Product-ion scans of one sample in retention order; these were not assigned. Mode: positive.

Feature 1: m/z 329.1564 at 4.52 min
mass & intensity \\
107.0857 & 9 \\
140.0646 & 7 \\
170.9310 & 9 \\
187.0137 & 4 \\
199.1332 & 5 \\
212.9128 & 6 \\
220.9219 & 9 \\
227.0721 & 5 \\
227.9274 & 5 \\
241.1127 & 11 \\
243.1037 & 7 \\
248.9485 & 5 \\
256.9151 & 5 \\
259.9774 & 3 \\
265.3172 & 5 \\
270.1974 & 8 \\
270.9469 & 8 \\
278.9416 & 7 \\
286.9391 & 6 \\
290.9052 & 4 \\
299.9431 & 7 \\
304.9299 & 3 \\
305.0063 & 4 \\
305.0508 & 3 \\
317.9767 & 5 \\
318.8560 & 5 \\
320.9121 & 6 \\
323.0006 & 5 \\
327.0425 & 8 \\
327.1613 & 4 \\
327.2073 & 4 \\
329.1551 & 100 \\

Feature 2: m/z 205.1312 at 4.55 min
mass & intensity \\
144.9899 & 8 \\
164.9924 & 6 \\
178.1118 & 6 \\
180.2223 & 8 \\
180.8008 & 10 \\
185.0503 & 9 \\
186.9565 & 11 \\
187.0284 & 12 \\
189.0311 & 12 \\
205.1340 & 100 \\

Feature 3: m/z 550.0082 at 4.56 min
mass & intensity \\
133.9340 & 9 \\
151.9790 & 18 \\
166.8610 & 11 \\
184.9516 & 9 \\
204.9317 & 9 \\
256.9811 & 10 \\
277.2117 & 11 \\
288.1343 & 8 \\
289.0706 & 9 \\
332.9518 & 9 \\
339.9421 & 8 \\
354.8904 & 10 \\
361.8729 & 8 \\
370.9297 & 13 \\
371.0150 & 9 \\
389.9783 & 10 \\
391.0117 & 17 \\
395.4788 & 9 \\
402.8909 & 9 \\
403.1539 & 9 \\
432.9428 & 11 \\
451.9950 & 8 \\
460.3296 & 13 \\
471.4873 & 12 \\
484.8807 & 9 \\
497.9403 & 10 \\
502.8408 & 9 \\
511.0058 & 11 \\
521.0037 & 13 \\
526.4987 & 38 \\
526.9989 & 100 \\
527.4984 & 21 \\
528.0110 & 8 \\
529.0219 & 9 \\
533.5132 & 24 \\
539.0339 & 10 \\

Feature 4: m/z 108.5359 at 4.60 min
mass & intensity \\
77.9886 & 52 \\
87.0026 & 100 \\
95.0124 & 37 \\
96.0081 & 40 \\
98.0086 & 55 \\
98.0200 & 50 \\

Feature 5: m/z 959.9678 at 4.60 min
mass & intensity \\
141.0842 & 8 \\
303.2279 & 7 \\
370.0485 & 11 \\
430.9059 & 9 \\
435.0438 & 7 \\
451.9499 & 7 \\
476.8753 & 7 \\
483.9799 & 10 \\
500.4035 & 9 \\
507.5073 & 9 \\
516.7914 & 9 \\
568.3859 & 14 \\
582.7382 & 8 \\
626.8566 & 7 \\
652.7314 & 8 \\
652.8483 & 9 \\
687.2659 & 8 \\
717.7388 & 9 \\
729.2568 & 9 \\
734.5767 & 9 \\
739.3480 & 9 \\
780.8171 & 9 \\
784.1646 & 9 \\
789.9667 & 9 \\
792.8830 & 9 \\
797.7202 & 10 \\
799.7508 & 9 \\
838.8625 & 10 \\
850.7243 & 9 \\
872.1675 & 8 \\
881.7510 & 9 \\
903.0444 & 13 \\
949.9838 & 9 \\
957.9403 & 15 \\
957.9885 & 13 \\
959.9665 & 100 \\

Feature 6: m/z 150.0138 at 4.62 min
mass & intensity \\
89.0606 & 8 \\
117.0171 & 7 \\
128.0044 & 6 \\
132.0004 & 11 \\
146.0241 & 7 \\
150.0138 & 100 \\

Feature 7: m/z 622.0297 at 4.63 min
mass & intensity \\
161.0061 & 5 \\
227.9097 & 4 \\
244.9893 & 4 \\
248.9234 & 3 \\
250.9776 & 3 \\
270.1697 & 4 \\
270.9240 & 3 \\
280.9199 & 4 \\
288.9163 & 3 \\
298.9543 & 5 \\
309.9533 & 6 \\
329.9536 & 7 \\
330.8158 & 3 \\
331.9556 & 4 \\
333.9305 & 4 \\
337.0943 & 3 \\
348.8639 & 3 \\
365.9826 & 3 \\
373.9698 & 5 \\
385.2111 & 3 \\
393.9671 & 11 \\
403.2691 & 4 \\
411.8900 & 3 \\
416.9467 & 4 \\
418.9722 & 4 \\
426.9242 & 4 \\
433.9963 & 3 \\
477.9823 & 4 \\
487.5491 & 5 \\
525.7941 & 4 \\
531.4316 & 4 \\
539.9521 & 4 \\
539.9835 & 3 \\
588.9613 & 3 \\
620.3134 & 3 \\
622.0284 & 100 \\

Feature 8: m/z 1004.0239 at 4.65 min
mass & intensity \\
83.0216 & 15 \\
115.0347 & 11 \\
131.0508 & 4 \\
273.0970 & 7 \\
327.1386 & 8 \\
358.9051 & 5 \\
413.2093 & 4 \\
613.7275 & 4 \\
647.9835 & 6 \\
706.8553 & 5 \\
749.0023 & 4 \\
768.8418 & 4 \\
772.9532 & 4 \\
781.3239 & 5 \\
782.6858 & 4 \\
782.7817 & 5 \\
786.7216 & 5 \\
790.4191 & 4 \\
798.6262 & 4 \\
805.8107 & 4 \\
816.7618 & 7 \\
824.1373 & 4 \\
842.6777 & 5 \\
850.7119 & 5 \\
853.4019 & 4 \\
861.6856 & 7 \\
873.0141 & 4 \\
907.5204 & 4 \\
943.7104 & 5 \\
943.8915 & 4 \\
943.9901 & 100 \\
944.9906 & 20 \\
945.7838 & 4 \\
946.0080 & 4 \\
946.2468 & 4 \\
951.4218 & 6 \\

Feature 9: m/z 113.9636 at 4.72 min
mass & intensity \\
90.9362 & 34 \\
108.9599 & 40 \\
113.9651 & 100 \\

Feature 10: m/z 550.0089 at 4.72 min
mass & intensity \\
74.9320 & 10 \\
115.9620 & 9 \\
133.9684 & 23 \\
140.0624 & 9 \\
204.9522 & 9 \\
215.0995 & 10 \\
277.9255 & 9 \\
281.1848 & 9 \\
295.7227 & 11 \\
296.9687 & 12 \\
321.9248 & 9 \\
328.9415 & 11 \\
339.1197 & 13 \\
355.1225 & 9 \\
370.8991 & 12 \\
384.9294 & 14 \\
393.0342 & 18 \\
395.4844 & 9 \\
405.9748 & 9 \\
406.9228 & 12 \\
413.9441 & 9 \\
425.0192 & 9 \\
434.9917 & 11 \\
452.9633 & 9 \\
454.7069 & 12 \\
457.7977 & 11 \\
458.9349 & 10 \\
472.2626 & 10 \\
484.8178 & 11 \\
490.9463 & 16 \\
518.0003 & 15 \\
526.5018 & 38 \\
526.9952 & 100 \\
527.4888 & 20 \\
536.9880 & 10 \\
538.9933 & 10 \\

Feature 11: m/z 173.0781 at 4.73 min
mass & intensity \\
84.9605 & 3 \\
122.0206 & 15 \\
125.9860 & 4 \\
131.9835 & 4 \\
132.0004 & 5 \\
132.9527 & 5 \\
143.9976 & 6 \\
144.9845 & 4 \\
149.9402 & 8 \\
149.9740 & 4 \\
150.0136 & 50 \\
151.0193 & 5 \\
151.9380 & 3 \\
155.1063 & 4 \\
155.1346 & 3 \\
162.0101 & 6 \\
167.9451 & 2 \\
167.9810 & 5 \\
173.0780 & 100 \\

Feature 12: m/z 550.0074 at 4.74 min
mass & intensity \\
98.9779 & 8 \\
134.9980 & 11 \\
149.0140 & 8 \\
151.9823 & 11 \\
161.0311 & 9 \\
215.0269 & 13 \\
241.1839 & 8 \\
245.9311 & 11 \\
256.9559 & 16 \\
258.9644 & 9 \\
265.1352 & 11 \\
265.8865 & 11 \\
266.9757 & 8 \\
282.9779 & 8 \\
320.9113 & 8 \\
388.9783 & 8 \\
390.8966 & 13 \\
415.4588 & 10 \\
442.4819 & 8 \\
446.9415 & 16 \\
456.7653 & 9 \\
484.2039 & 15 \\
487.4829 & 9 \\
489.7253 & 8 \\
494.8244 & 8 \\
513.7689 & 9 \\
518.0092 & 8 \\
519.5052 & 12 \\
525.0364 & 8 \\
526.9948 & 100 \\
527.4954 & 15 \\
528.4913 & 14 \\
538.4559 & 8 \\
538.5069 & 9 \\
543.9876 & 9 \\
547.1909 & 8 \\

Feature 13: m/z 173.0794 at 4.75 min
mass & intensity \\
84.9593 & 12 \\
89.9380 & 6 \\
108.9142 & 9 \\
112.9539 & 12 \\
113.0934 & 8 \\
120.0261 & 10 \\
122.0179 & 33 \\
132.0098 & 13 \\
147.9899 & 16 \\
149.9397 & 22 \\
149.9816 & 13 \\
150.0203 & 88 \\
154.9593 & 6 \\
161.9891 & 7 \\
168.0279 & 11 \\
169.9450 & 9 \\
173.0776 & 100 \\

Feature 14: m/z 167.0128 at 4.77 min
mass & intensity \\
84.0804 & 11 \\
84.9595 & 86 \\
105.0319 & 10 \\
109.0616 & 9 \\
125.9840 & 30 \\
128.1208 & 11 \\
132.9690 & 14 \\
143.9964 & 100 \\
150.0067 & 7 \\
161.9874 & 6 \\
162.0086 & 65 \\

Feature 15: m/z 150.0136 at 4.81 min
mass & intensity \\
84.9601 & 6 \\
110.0411 & 14 \\
122.0202 & 11 \\
126.9258 & 12 \\
126.9766 & 7 \\
131.9884 & 9 \\
133.0732 & 11 \\
150.0132 & 100 \\

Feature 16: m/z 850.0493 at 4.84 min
mass & intensity \\
227.9308 & 4 \\
245.9416 & 7 \\
299.9214 & 4 \\
319.9326 & 4 \\
371.8844 & 4 \\
563.9791 & 6 \\
675.9868 & 11 \\
693.9973 & 9 \\
807.8323 & 4 \\
808.0036 & 100 \\
809.0067 & 21 \\
810.0050 & 4 \\
850.0505 & 33 \\

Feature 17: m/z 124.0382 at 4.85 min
mass & intensity \\
84.9378 & 5 \\
88.0248 & 12 \\
113.9628 & 8 \\
121.0177 & 16 \\
124.0406 & 100 \\

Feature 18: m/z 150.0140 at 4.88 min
mass & intensity \\
88.0028 & 12 \\
100.0294 & 17 \\
112.0280 & 9 \\
116.9697 & 5 \\
121.0236 & 10 \\
122.0179 & 8 \\
128.0251 & 12 \\
131.0718 & 7 \\
132.0072 & 30 \\
135.9940 & 24 \\
150.0138 & 100 \\

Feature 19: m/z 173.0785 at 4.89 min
mass & intensity \\
90.9057 & 12 \\
113.9430 & 9 \\
131.9315 & 7 \\
132.0025 & 25 \\
143.9793 & 8 \\
150.0159 & 81 \\
167.9470 & 20 \\
173.0786 & 100 \\

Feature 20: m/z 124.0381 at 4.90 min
mass & intensity \\
113.9571 & 4 \\
124.0381 & 100 \\

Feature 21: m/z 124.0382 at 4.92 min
mass & intensity \\
79.0515 & 14 \\
109.0332 & 9 \\
110.9754 & 10 \\
111.9926 & 9 \\
112.0163 & 13 \\
113.9646 & 15 \\
124.0379 & 100 \\

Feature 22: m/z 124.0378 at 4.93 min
mass & intensity \\
88.0251 & 11 \\
100.0317 & 14 \\
117.9588 & 6 \\
124.0392 & 100 \\

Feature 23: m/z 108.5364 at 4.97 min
mass & intensity \\
86.0085 & 33 \\
87.0022 & 86 \\
90.9030 & 23 \\
96.0101 & 100 \\
100.0635 & 14 \\
105.0152 & 38 \\

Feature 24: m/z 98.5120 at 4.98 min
mass & intensity \\
87.0030 & 16 \\
96.0098 & 54 \\
98.5131 & 100 \\

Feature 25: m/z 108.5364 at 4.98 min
mass & intensity \\
86.0059 & 72 \\
87.0048 & 100 \\
95.0214 & 18 \\

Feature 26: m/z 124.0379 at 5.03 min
mass & intensity \\
78.0349 & 8 \\
84.9569 & 8 \\
124.0403 & 100 \\

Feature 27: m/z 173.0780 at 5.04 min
mass & intensity \\
84.9594 & 9 \\
122.0166 & 8 \\
125.9875 & 7 \\
130.0107 & 8 \\
131.9347 & 10 \\
132.0002 & 18 \\
149.9339 & 16 \\
150.0149 & 37 \\
150.1382 & 5 \\
151.9344 & 7 \\
154.0885 & 10 \\
170.0747 & 13 \\
173.0797 & 100 \\

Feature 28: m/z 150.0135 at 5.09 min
mass & intensity \\
99.0063 & 9 \\
105.9634 & 5 \\
122.0220 & 14 \\
126.0212 & 5 \\
128.0238 & 10 \\
132.0026 & 21 \\
135.0340 & 12 \\
146.0251 & 8 \\
148.0131 & 8 \\
150.0152 & 100 \\

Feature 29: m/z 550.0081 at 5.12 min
mass & intensity \\
115.9585 & 17 \\
117.9573 & 11 \\
192.0175 & 9 \\
237.0535 & 9 \\
241.9592 & 10 \\
258.9200 & 9 \\
266.9148 & 9 \\
287.8723 & 11 \\
299.9223 & 9 \\
315.1842 & 8 \\
335.1949 & 9 \\
339.9547 & 10 \\
340.9128 & 10 \\
360.4038 & 13 \\
365.1362 & 8 \\
388.1718 & 10 \\
391.7615 & 13 \\
421.5090 & 8 \\
442.4276 & 9 \\
453.0259 & 12 \\
454.9309 & 9 \\
477.8948 & 9 \\
510.5113 & 12 \\
515.9230 & 16 \\
520.0211 & 13 \\
521.0147 & 9 \\
523.9014 & 8 \\
526.5005 & 27 \\
526.9929 & 100 \\
527.4974 & 33 \\
528.5073 & 13 \\
531.9987 & 9 \\
535.4438 & 10 \\
538.5009 & 16 \\
538.9323 & 9 \\
538.9886 & 9 \\

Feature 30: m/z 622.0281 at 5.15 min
mass & intensity \\
156.0789 & 7 \\
182.9724 & 5 \\
186.9801 & 6 \\
250.9049 & 6 \\
261.1084 & 5 \\
274.9345 & 4 \\
282.9269 & 5 \\
289.9489 & 11 \\
302.9409 & 6 \\
317.8525 & 5 \\
351.9635 & 5 \\
352.9408 & 4 \\
371.0126 & 5 \\
371.9798 & 5 \\
373.9664 & 5 \\
383.0220 & 7 \\
393.9622 & 11 \\
411.8014 & 4 \\
415.9738 & 6 \\
423.8568 & 5 \\
457.9823 & 4 \\
484.4572 & 5 \\
500.8120 & 6 \\
511.8980 & 5 \\
512.8061 & 5 \\
515.2177 & 7 \\
540.0203 & 5 \\
546.4659 & 7 \\
558.0175 & 7 \\
570.4769 & 5 \\
581.9634 & 6 \\
593.2473 & 5 \\
593.4709 & 6 \\
594.7625 & 4 \\
618.3471 & 4 \\
622.0333 & 100 \\

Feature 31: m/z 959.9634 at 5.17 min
mass & intensity \\
83.0236 & 7 \\
125.1633 & 13 \\
211.1205 & 8 \\
255.0639 & 12 \\
261.0396 & 8 \\
371.1982 & 8 \\
397.7352 & 15 \\
420.2320 & 7 \\
428.9978 & 8 \\
433.1613 & 10 \\
436.2171 & 8 \\
444.0056 & 7 \\
493.3670 & 8 \\
507.4966 & 14 \\
512.8775 & 7 \\
513.7903 & 10 \\
576.0277 & 12 \\
580.8102 & 8 \\
591.9978 & 8 \\
628.1677 & 9 \\
636.8512 & 11 \\
646.7775 & 9 \\
650.8438 & 7 \\
683.0063 & 7 \\
713.9705 & 9 \\
769.5284 & 7 \\
784.7309 & 8 \\
808.7456 & 7 \\
859.7234 & 8 \\
866.9863 & 9 \\
888.2932 & 8 \\
922.0039 & 17 \\
941.4880 & 7 \\
951.0090 & 7 \\
957.9794 & 25 \\
959.9556 & 100 \\

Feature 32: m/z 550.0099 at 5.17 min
mass & intensity \\
131.9695 & 10 \\
149.9850 & 16 \\
151.9760 & 17 \\
183.1410 & 12 \\
185.1192 & 15 \\
210.9488 & 11 \\
223.0194 & 13 \\
226.0224 & 15 \\
227.9266 & 11 \\
228.8405 & 14 \\
247.9264 & 11 \\
258.9231 & 9 \\
305.9028 & 11 \\
320.9299 & 10 \\
331.1957 & 9 \\
411.9370 & 17 \\
432.8192 & 12 \\
436.9176 & 10 \\
439.8889 & 10 \\
445.9147 & 9 \\
463.0923 & 16 \\
468.9271 & 14 \\
475.9400 & 11 \\
483.4777 & 11 \\
490.9209 & 12 \\
507.4666 & 13 \\
519.0304 & 12 \\
519.5009 & 26 \\
525.9968 & 23 \\
526.5024 & 38 \\
526.9940 & 100 \\
527.4873 & 33 \\
528.8548 & 9 \\
531.0012 & 13 \\
536.4902 & 14 \\
538.0003 & 12 \\

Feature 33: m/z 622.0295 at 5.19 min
mass & intensity \\
131.9577 & 5 \\
175.9539 & 5 \\
183.0203 & 4 \\
212.9110 & 7 \\
237.9285 & 6 \\
243.9442 & 6 \\
245.9422 & 7 \\
263.9438 & 5 \\
269.9318 & 5 \\
272.9207 & 6 \\
279.2484 & 5 \\
287.9438 & 6 \\
289.9481 & 5 \\
297.0085 & 5 \\
331.9550 & 13 \\
341.8363 & 6 \\
349.9706 & 5 \\
351.9532 & 4 \\
356.8280 & 4 \\
361.9549 & 6 \\
393.9718 & 6 \\
400.8763 & 7 \\
416.8763 & 7 \\
423.9816 & 5 \\
450.9633 & 5 \\
451.4937 & 5 \\
457.9758 & 6 \\
478.9826 & 8 \\
479.9857 & 7 \\
510.7665 & 5 \\
540.0056 & 26 \\
556.6864 & 6 \\
558.0204 & 5 \\
579.8968 & 6 \\
604.2603 & 4 \\
622.0291 & 100 \\

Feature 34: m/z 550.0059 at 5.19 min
mass & intensity \\
115.9585 & 8 \\
133.9692 & 26 \\
174.9941 & 9 \\
185.9566 & 10 \\
228.9278 & 8 \\
240.9359 & 7 \\
244.9009 & 12 \\
246.9986 & 6 \\
247.9361 & 6 \\
278.9356 & 8 \\
290.9327 & 7 \\
322.9289 & 9 \\
331.0860 & 11 \\
337.7527 & 12 \\
373.8816 & 9 \\
390.8950 & 7 \\
396.9823 & 7 \\
411.4568 & 7 \\
411.9410 & 6 \\
412.2347 & 8 \\
417.2743 & 7 \\
451.7376 & 9 \\
454.8490 & 7 \\
477.8816 & 8 \\
507.5076 & 7 \\
508.0107 & 12 \\
518.9974 & 9 \\
519.5010 & 7 \\
523.9541 & 10 \\
526.5043 & 25 \\
526.9919 & 100 \\
527.4908 & 7 \\
527.9873 & 10 \\
530.2789 & 11 \\
541.4999 & 9 \\
546.9274 & 7 \\

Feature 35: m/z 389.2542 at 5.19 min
mass & intensity \\
80.9453 & 6 \\
93.0701 & 7 \\
99.0816 & 12 \\
149.0178 & 7 \\
151.0275 & 5 \\
198.9949 & 11 \\
204.8987 & 9 \\
221.9299 & 8 \\
229.0800 & 8 \\
260.0077 & 9 \\
261.1886 & 11 \\
298.0691 & 7 \\
298.9228 & 8 \\
328.8707 & 7 \\
328.9443 & 7 \\
329.1507 & 6 \\
336.9151 & 7 \\
341.2359 & 11 \\
346.8817 & 5 \\
349.0970 & 8 \\
357.9089 & 7 \\
358.8518 & 9 \\
365.1349 & 5 \\
370.2753 & 11 \\
378.8831 & 9 \\
387.1254 & 5 \\
387.2018 & 7 \\
387.2279 & 5 \\
387.2610 & 14 \\
389.2547 & 100 \\

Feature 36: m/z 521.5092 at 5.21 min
mass & intensity \\
175.9888 & 10 \\
206.9933 & 9 \\
241.9875 & 9 \\
242.2647 & 8 \\
249.9195 & 9 \\
265.9492 & 11 \\
282.9662 & 15 \\
303.8909 & 9 \\
313.1461 & 9 \\
317.9315 & 10 \\
330.9639 & 11 \\
334.9495 & 13 \\
336.9589 & 15 \\
339.1010 & 15 \\
364.8890 & 10 \\
374.9042 & 10 \\
384.9220 & 12 \\
390.9219 & 9 \\
395.4874 & 23 \\
395.6583 & 13 \\
398.8890 & 18 \\
411.2430 & 10 \\
447.8025 & 16 \\
449.4081 & 19 \\
451.4929 & 21 \\
453.9434 & 12 \\
454.9235 & 15 \\
464.8705 & 14 \\
473.9621 & 9 \\
498.4936 & 76 \\
498.9892 & 14 \\
507.5060 & 100 \\
508.0128 & 30 \\
510.5030 & 15 \\
516.5114 & 18 \\
518.9975 & 17 \\

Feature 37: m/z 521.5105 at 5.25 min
mass & intensity \\
158.9606 & 6 \\
164.9270 & 7 \\
171.0107 & 6 \\
178.9269 & 6 \\
234.9568 & 11 \\
239.1619 & 8 \\
249.9546 & 11 \\
317.9404 & 6 \\
330.4112 & 8 \\
330.8396 & 7 \\
330.8928 & 6 \\
336.3752 & 11 \\
385.0447 & 6 \\
387.0016 & 9 \\
403.2969 & 6 \\
406.3264 & 7 \\
413.8974 & 9 \\
415.8228 & 7 \\
421.8954 & 7 \\
447.9341 & 8 \\
448.0998 & 11 \\
451.4600 & 7 \\
451.4939 & 14 \\
451.9873 & 6 \\
456.9367 & 7 \\
460.9449 & 9 \\
498.4472 & 8 \\
498.4881 & 52 \\
498.8761 & 8 \\
498.9977 & 13 \\
503.0787 & 7 \\
507.3940 & 9 \\
507.4963 & 100 \\
508.0019 & 12 \\
510.7651 & 7 \\
519.0002 & 11 \\

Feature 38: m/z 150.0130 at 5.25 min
mass & intensity \\
96.9868 & 11 \\
105.8915 & 7 \\
106.1101 & 16 \\
113.9613 & 12 \\
128.0479 & 14 \\
131.9313 & 17 \\
132.0047 & 21 \\
137.0497 & 6 \\
150.0124 & 100 \\

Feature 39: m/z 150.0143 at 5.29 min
mass & intensity \\
104.0083 & 5 \\
122.0174 & 6 \\
127.0084 & 7 \\
128.0182 & 5 \\
131.8884 & 6 \\
131.9276 & 3 \\
131.9760 & 10 \\
132.0010 & 8 \\
134.0180 & 7 \\
145.9936 & 6 \\
146.0285 & 6 \\
150.0146 & 100 \\

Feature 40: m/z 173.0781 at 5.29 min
mass & intensity \\
74.9293 & 7 \\
122.0206 & 11 \\
128.9872 & 10 \\
131.9293 & 12 \\
132.0055 & 7 \\
149.9406 & 12 \\
150.0139 & 100 \\
151.9361 & 6 \\
155.9768 & 7 \\
169.9458 & 5 \\
170.0276 & 7 \\
173.0783 & 66 \\

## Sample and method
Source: Mus musculus
Acquired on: maXis
Preparation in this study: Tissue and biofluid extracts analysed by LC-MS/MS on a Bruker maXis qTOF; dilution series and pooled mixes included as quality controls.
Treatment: saline, no Streptococcus
Material: urine
Data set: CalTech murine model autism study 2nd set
